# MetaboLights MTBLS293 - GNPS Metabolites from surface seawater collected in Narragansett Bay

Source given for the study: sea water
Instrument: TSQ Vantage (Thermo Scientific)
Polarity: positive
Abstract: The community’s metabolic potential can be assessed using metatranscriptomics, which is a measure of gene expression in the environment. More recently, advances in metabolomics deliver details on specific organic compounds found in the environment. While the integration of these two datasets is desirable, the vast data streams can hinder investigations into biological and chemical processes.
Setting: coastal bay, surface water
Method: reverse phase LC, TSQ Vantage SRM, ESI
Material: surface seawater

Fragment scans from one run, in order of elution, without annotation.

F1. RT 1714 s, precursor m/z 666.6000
strong (>30%): 607.387 606.416 649.281 648.271
medium (5-30%): 530.685 622.434 598.784 580.794 613.560 357.197

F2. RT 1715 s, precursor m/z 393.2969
strong (>30%): 281.131
medium (5-30%): 375.100 254.178 333.287 325.014 257.043 365.111
weak (<5%): 311.368 379.315 348.159

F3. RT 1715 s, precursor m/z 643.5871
strong (>30%): 625.404 626.331 583.454 561.204 506.502 499.585 389.091
medium (5-30%): 543.221 538.878 624.077

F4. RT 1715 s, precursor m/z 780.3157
strong (>30%): 763.119
medium (5-30%): 719.419 549.217 509.150
weak (<5%): 720.538

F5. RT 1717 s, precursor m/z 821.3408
strong (>30%): 761.335
medium (5-30%): 701.348 803.586 760.339 802.331 702.946 793.403 603.205 684.761 367.353

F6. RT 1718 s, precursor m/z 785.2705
strong (>30%): 529.434 725.562 613.621 768.309 750.185 489.479 603.714
medium (5-30%): 756.530 437.924 743.546

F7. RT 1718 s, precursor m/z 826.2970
strong (>30%): 807.651 765.158 543.324 767.311 607.063
medium (5-30%): 766.390 780.274 685.895 625.320 746.734

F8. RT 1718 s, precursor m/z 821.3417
strong (>30%): 761.426 762.537
medium (5-30%): 702.418 701.701 763.197 701.157 705.955 758.517 725.849 735.732

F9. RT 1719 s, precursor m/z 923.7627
strong (>30%): 863.531 640.496 639.537 319.245
medium (5-30%): 641.630 905.538 803.651 865.725 770.368 756.606

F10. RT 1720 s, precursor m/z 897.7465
strong (>30%): 641.535 615.418 319.351 613.373
medium (5-30%): 642.419 640.749 321.126 616.521 599.419 863.431

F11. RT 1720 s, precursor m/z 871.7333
strong (>30%): 613.578 614.624 320.296 319.175 853.482 615.526 593.359
medium (5-30%): 852.763 825.486 824.968

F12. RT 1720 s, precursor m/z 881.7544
strong (>30%): 821.336 775.208 852.671 653.516 640.788 827.112 599.513 835.322 761.558 425.155

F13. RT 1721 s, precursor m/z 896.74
strong (>30%): 639.482 613.440 319.243
medium (5-30%): 836.359 611.241
weak (<5%): 738.248 866.596

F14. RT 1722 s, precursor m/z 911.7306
strong (>30%): 614.427 654.401 613.472 655.562 615.563
medium (5-30%): 851.516 653.647 626.383 627.315 853.495

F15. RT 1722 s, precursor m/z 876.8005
strong (>30%): 817.421 603.526 757.497
medium (5-30%): 577.503 749.582 602.998 797.916 582.920
weak (<5%): 578.416 377.186

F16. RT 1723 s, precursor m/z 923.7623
strong (>30%): 641.496 639.440
medium (5-30%): 640.450 864.466 319.267 627.528 321.363 877.847 863.520
weak (<5%): 653.328

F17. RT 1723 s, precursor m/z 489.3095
strong (>30%): 309.082
medium (5-30%): 291.115 471.438 253.173 433.212 470.320
weak (<5%): 393.415 420.881 461.322 377.199

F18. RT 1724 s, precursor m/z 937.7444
strong (>30%): 640.583 639.477 877.406
medium (5-30%): 817.609 637.726 654.354 347.050 643.499 919.555 877.956

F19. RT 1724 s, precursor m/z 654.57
strong (>30%): 654.568
medium (5-30%): 619.216 383.325 594.650 572.714 596.234 485.299 219.037 544.554 586.937

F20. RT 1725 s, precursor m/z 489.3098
strong (>30%): 309.131
medium (5-30%): 489.313 310.040 252.906 291.097 432.942 471.304 377.149 434.409 408.376

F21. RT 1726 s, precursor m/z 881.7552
strong (>30%): 599.380 625.424 822.434
medium (5-30%): 577.382 603.512 315.915 658.482 707.565 738.603 846.322

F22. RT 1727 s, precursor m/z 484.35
strong (>30%): 411.145
medium (5-30%): 306.061 466.437 467.167 453.415 360.244 465.176 317.194
weak (<5%): 324.099

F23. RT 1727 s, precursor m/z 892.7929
strong (>30%): 772.510 880.746 832.526 766.996 635.568
medium (5-30%): 838.974 874.297 495.326 818.927 771.451

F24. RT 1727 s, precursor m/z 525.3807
strong (>30%): 467.149 507.198 481.279
medium (5-30%): 465.047 243.977 463.350 444.276 357.025 443.250 379.001

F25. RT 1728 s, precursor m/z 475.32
strong (>30%): 457.407 432.197 414.304 458.305
medium (5-30%): 431.221 415.386 456.395 433.279 392.434 277.054

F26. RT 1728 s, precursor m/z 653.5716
strong (>30%): 593.451 383.325 571.484 634.916 483.247 531.829 319.230 636.046 535.126 407.229

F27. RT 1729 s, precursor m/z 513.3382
strong (>30%): 411.269 412.256
medium (5-30%): 444.992 485.280 495.452 373.048 340.221 453.227 496.336 470.335

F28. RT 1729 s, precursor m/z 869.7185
strong (>30%): 613.420 319.296
medium (5-30%): 693.274 810.070 289.099 514.930
weak (<5%): 812.543 591.562 541.936 852.566

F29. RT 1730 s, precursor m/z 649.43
strong (>30%): 393.214 505.318 475.341 589.303 461.341 491.349 590.611
medium (5-30%): 375.154 477.216 613.348

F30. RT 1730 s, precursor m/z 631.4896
strong (>30%): 319.271 375.173 613.384 562.851
medium (5-30%): 357.150 614.066 571.497 495.542 604.323 612.683

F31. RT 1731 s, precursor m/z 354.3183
strong (>30%): 314.117 313.195 332.016
medium (5-30%): 331.135 296.157 337.152
weak (<5%): 295.286

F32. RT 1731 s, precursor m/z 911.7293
strong (>30%): 655.532 613.385 615.635
medium (5-30%): 614.938 319.250 629.484 656.602 840.985 873.713 612.400

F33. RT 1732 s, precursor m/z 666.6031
strong (>30%): 606.911 649.425 607.504 403.053 489.207
medium (5-30%): 531.226 569.450 391.395 623.840 621.487

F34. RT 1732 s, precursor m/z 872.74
strong (>30%): 872.751
medium (5-30%): 615.473
weak (<5%): 321.102 712.859 674.672 812.297 555.186 320.384 840.611 616.631

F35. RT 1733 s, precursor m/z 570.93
strong (>30%): 316.929
medium (5-30%): 553.322 457.470
weak (<5%): 508.282 403.082 503.152 527.417

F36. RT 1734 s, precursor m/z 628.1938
strong (>30%): 370.950 609.344 610.429
medium (5-30%): 223.180 444.775 354.998 375.292 604.810 481.287 297.013

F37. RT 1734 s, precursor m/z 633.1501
strong (>30%): 615.572 573.310 377.129
medium (5-30%): 597.271 614.162 320.231 517.105 587.539 550.487 551.496

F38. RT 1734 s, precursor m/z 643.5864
strong (>30%): 626.323 627.190
medium (5-30%): 371.150 599.161 576.698 353.113 363.255 589.315 277.181 464.150

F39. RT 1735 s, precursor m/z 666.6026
strong (>30%): 606.385 648.677 607.422 649.294 623.411 584.442 603.339 636.032 385.135 223.246

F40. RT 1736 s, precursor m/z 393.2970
strong (>30%): 281.197
medium (5-30%): 365.216 375.264 167.049 351.321 295.149
weak (<5%): 325.023 352.356 251.139 327.261

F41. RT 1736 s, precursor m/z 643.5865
strong (>30%): 625.236
medium (5-30%): 626.249 583.301 600.189 319.383 597.399 386.971 526.189 581.350 375.329

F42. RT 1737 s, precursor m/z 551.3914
strong (>30%): 491.428 533.397 211.106 267.213
medium (5-30%): 389.148 447.020 379.123 399.260 519.320 208.983

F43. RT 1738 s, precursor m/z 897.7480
strong (>30%): 642.411
medium (5-30%): 614.576 641.429 616.406 643.504 615.429 321.304 617.300 600.574 613.700

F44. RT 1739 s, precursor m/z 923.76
strong (>30%): 640.580 639.436 863.475 641.672
medium (5-30%): 639.943 786.688 677.734 319.104 905.331 877.064

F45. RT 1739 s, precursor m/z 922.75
strong (>30%): 639.444 319.084 862.582
medium (5-30%): 637.413 861.612 904.377
weak (<5%): 573.479 527.737 481.236 816.499

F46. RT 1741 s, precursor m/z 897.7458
strong (>30%): 641.474 615.503
medium (5-30%): 613.500 321.119 642.500 319.209 614.584 616.398 640.544 599.570

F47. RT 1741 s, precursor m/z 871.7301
strong (>30%): 614.493
medium (5-30%): 613.495 319.311 320.218 615.599 615.068 573.457 853.531 387.202 811.615

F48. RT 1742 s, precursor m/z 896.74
strong (>30%): 639.520 613.498
medium (5-30%): 319.296
weak (<5%): 641.489 780.800 828.477

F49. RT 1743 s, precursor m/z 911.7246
strong (>30%): 614.399 613.530 654.458
medium (5-30%): 655.535 653.370 626.500 851.484 695.833 893.320 627.285

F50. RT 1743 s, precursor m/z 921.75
strong (>30%): 861.524
medium (5-30%): 639.559 801.394 619.374 862.491 785.321 640.733 637.660 805.229 813.344

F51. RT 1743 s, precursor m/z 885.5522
strong (>30%): 513.321 487.264
medium (5-30%): 601.302 575.345 629.348 631.144 557.109 589.456 615.594 868.344

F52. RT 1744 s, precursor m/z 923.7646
strong (>30%): 641.511 639.590
medium (5-30%): 319.259 864.642 667.544 321.241 906.424 640.430 878.929 894.657

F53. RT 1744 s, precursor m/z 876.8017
strong (>30%): 817.446 757.453
medium (5-30%): 577.527 859.656 824.444 603.430 703.274 578.399
weak (<5%): 860.867 795.592

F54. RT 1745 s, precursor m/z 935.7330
strong (>30%): 640.501 654.485
medium (5-30%): 639.452 653.522 877.418 901.919 817.554 655.856 901.303 900.772

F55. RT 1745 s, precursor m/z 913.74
strong (>30%): 615.471 616.440 656.484 614.542 613.670
medium (5-30%): 655.756 617.532 785.691 793.672 867.780

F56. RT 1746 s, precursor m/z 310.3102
strong (>30%): 142.039 293.269 275.219 254.305 212.136 240.175 170.020 156.036 247.170 127.942

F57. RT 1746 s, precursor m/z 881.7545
strong (>30%): 599.496 625.397 577.417 864.258
medium (5-30%): 603.647 845.966 762.242 640.765 688.329 854.403

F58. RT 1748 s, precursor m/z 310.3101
strong (>30%): 294.229 276.127 248.232 242.952 255.302 227.135 241.229 143.107
medium (5-30%): 141.953 157.003

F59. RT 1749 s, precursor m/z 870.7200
strong (>30%): 613.428
medium (5-30%): 319.207
weak (<5%): 673.198 839.974

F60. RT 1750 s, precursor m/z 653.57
strong (>30%): 533.479 593.339 635.321 584.990 369.297 401.338 592.728
medium (5-30%): 383.286 617.195 431.443

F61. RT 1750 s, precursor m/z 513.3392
strong (>30%): 495.318 273.121 346.266 445.081 355.159
medium (5-30%): 443.447 432.522 433.233 494.405 496.299

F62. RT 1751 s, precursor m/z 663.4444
strong (>30%): 603.257 407.088 505.297 489.186 645.480 475.368 607.031 491.195
medium (5-30%): 583.417 551.521

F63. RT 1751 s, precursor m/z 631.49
strong (>30%): 319.200 613.306 587.525 375.333
medium (5-30%): 613.951 494.909 498.222 600.235 399.427 571.345

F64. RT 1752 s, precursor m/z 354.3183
strong (>30%): 314.167 313.111 332.160
medium (5-30%): 331.194 296.278 337.111 295.068
weak (<5%): 273.179

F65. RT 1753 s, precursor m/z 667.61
strong (>30%): 607.453 649.613
medium (5-30%): 547.356 615.699 608.284 648.979 621.258 463.269 530.401 599.004

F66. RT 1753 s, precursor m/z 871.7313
strong (>30%): 615.356
medium (5-30%): 321.333 614.390 814.604 698.990 558.565 735.241 754.245 320.291 854.510

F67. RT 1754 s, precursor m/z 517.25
strong (>30%): 399.238 499.359 498.496 448.703 457.089 248.218 501.470 412.261
medium (5-30%): 473.401 500.182

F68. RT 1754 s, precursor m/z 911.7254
strong (>30%): 655.445 513.317 613.380 514.259 615.586
medium (5-30%): 614.424 629.604 627.512 786.404 656.954

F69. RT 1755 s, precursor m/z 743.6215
strong (>30%): 725.296 685.298 726.100 613.538 487.477 571.426
medium (5-30%): 713.081 447.296 637.697 583.712

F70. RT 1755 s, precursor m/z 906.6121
strong (>30%): 845.468 846.520
medium (5-30%): 606.395 785.440 889.643 604.468 786.522 862.452 811.527 838.193

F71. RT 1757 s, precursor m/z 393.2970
strong (>30%): 281.091
medium (5-30%): 375.219

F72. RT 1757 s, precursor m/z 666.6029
strong (>30%): 648.324 607.418 606.400 649.538
medium (5-30%): 530.726 546.380 409.317 623.568 631.254 620.460

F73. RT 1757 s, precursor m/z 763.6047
strong (>30%): 393.263
medium (5-30%): 703.388 643.483 719.432

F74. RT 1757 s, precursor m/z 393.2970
strong (>30%): 281.145 282.147

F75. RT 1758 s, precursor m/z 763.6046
strong (>30%): 394.237 393.276
medium (5-30%): 704.384 746.350
weak (<5%): 603.953

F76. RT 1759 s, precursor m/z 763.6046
strong (>30%): 705.329 394.123 393.213 395.159
medium (5-30%): 645.457 604.487 747.616 746.826 737.618 629.069

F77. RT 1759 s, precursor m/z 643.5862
strong (>30%): 625.306 626.232
medium (5-30%): 583.500 506.691 615.478 599.256 434.296 335.376 439.094 586.969

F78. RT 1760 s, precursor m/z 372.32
strong (>30%): 259.018 146.948 128.924 259.994 240.860
medium (5-30%): 241.865 110.941 147.905 129.921 354.285

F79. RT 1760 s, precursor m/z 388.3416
strong (>30%): 370.296 371.163
medium (5-30%): 345.019 331.056 339.074 251.164 144.076 344.136 273.268 346.980

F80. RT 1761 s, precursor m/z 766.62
strong (>30%): 706.496 396.300 395.392 394.281 646.072
medium (5-30%): 493.279 659.752 514.349 393.380 632.675

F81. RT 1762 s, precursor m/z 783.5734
strong (>30%): 393.265 723.464
medium (5-30%): 413.174 573.232 765.206 647.846 487.124
weak (<5%): 495.229 667.387

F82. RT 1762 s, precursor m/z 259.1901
strong (>30%): 146.948 128.889
medium (5-30%): 240.798

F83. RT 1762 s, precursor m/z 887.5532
strong (>30%): 514.609 487.302 517.245 513.364 393.247 630.578 856.807 809.623 629.529 431.371

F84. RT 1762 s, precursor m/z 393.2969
strong (>30%): 283.108 282.176
medium (5-30%): 377.408 339.170 349.107
weak (<5%): 311.181 198.974 280.945 258.932 378.095

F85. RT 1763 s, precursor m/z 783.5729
strong (>30%): 393.380 394.379 413.140
medium (5-30%): 766.940 414.211 523.743 664.354 724.225 511.209 530.050

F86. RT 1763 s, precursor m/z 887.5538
strong (>30%): 393.458 827.625 751.715 517.306 778.326 631.421 779.913 767.808 588.887 575.214

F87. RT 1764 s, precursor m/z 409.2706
strong (>30%): 392.113 281.158 193.133 366.963 283.140 243.283 349.366 318.733 380.072 321.097

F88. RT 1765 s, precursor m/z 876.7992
strong (>30%): 577.475 816.497 631.262 603.516
medium (5-30%): 858.754 823.279 696.242 709.482 760.800 392.859

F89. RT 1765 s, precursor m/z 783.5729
strong (>30%): 394.281 665.445 725.318 393.259 415.224 741.770 503.322 739.084
medium (5-30%): 489.703 653.459

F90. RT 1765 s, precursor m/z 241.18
strong (>30%): 223.215 128.949 185.110 111.024
medium (5-30%): 200.066 198.874 127.063 205.122 183.027 113.057

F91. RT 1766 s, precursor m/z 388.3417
strong (>30%): 371.156 362.413 350.134 318.213 282.169 206.778 347.375 320.880 252.094 372.215

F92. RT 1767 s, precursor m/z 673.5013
strong (>30%): 319.200 375.246 655.144 613.508
medium (5-30%): 321.219 376.234 604.959 631.438 656.247 363.227

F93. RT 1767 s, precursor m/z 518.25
strong (>30%): 500.163 473.353 459.072 351.340 472.286 499.328 436.208 384.153 332.305 262.985

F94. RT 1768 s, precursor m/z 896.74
strong (>30%): 896.740 639.459
medium (5-30%): 613.499 319.266
weak (<5%): 836.564 828.307 838.562

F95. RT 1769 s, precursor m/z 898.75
strong (>30%): 641.488 615.489
medium (5-30%): 613.586 321.196 319.225 642.460 616.483 614.674 880.813 838.047

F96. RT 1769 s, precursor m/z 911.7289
strong (>30%): 614.395 654.470 615.420 655.419 613.502
medium (5-30%): 513.380 851.416 653.386 853.535 626.012

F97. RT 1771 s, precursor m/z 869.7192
strong (>30%): 613.409
medium (5-30%): 319.267 812.412 684.365 773.673 734.502 810.238 764.410 614.497
weak (<5%): 754.418

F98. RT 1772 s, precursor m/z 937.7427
strong (>30%): 640.346 877.314 654.388 639.659 653.415
medium (5-30%): 605.188 620.529 626.660 919.395 901.160

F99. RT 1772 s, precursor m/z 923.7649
strong (>30%): 641.455 639.514 319.207
medium (5-30%): 627.456 864.428 640.509 321.186 667.399 804.513 787.568

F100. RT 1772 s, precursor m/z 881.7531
strong (>30%): 599.503 625.400
medium (5-30%): 577.472 822.519 746.641 863.856 836.819 659.506 603.698 597.637
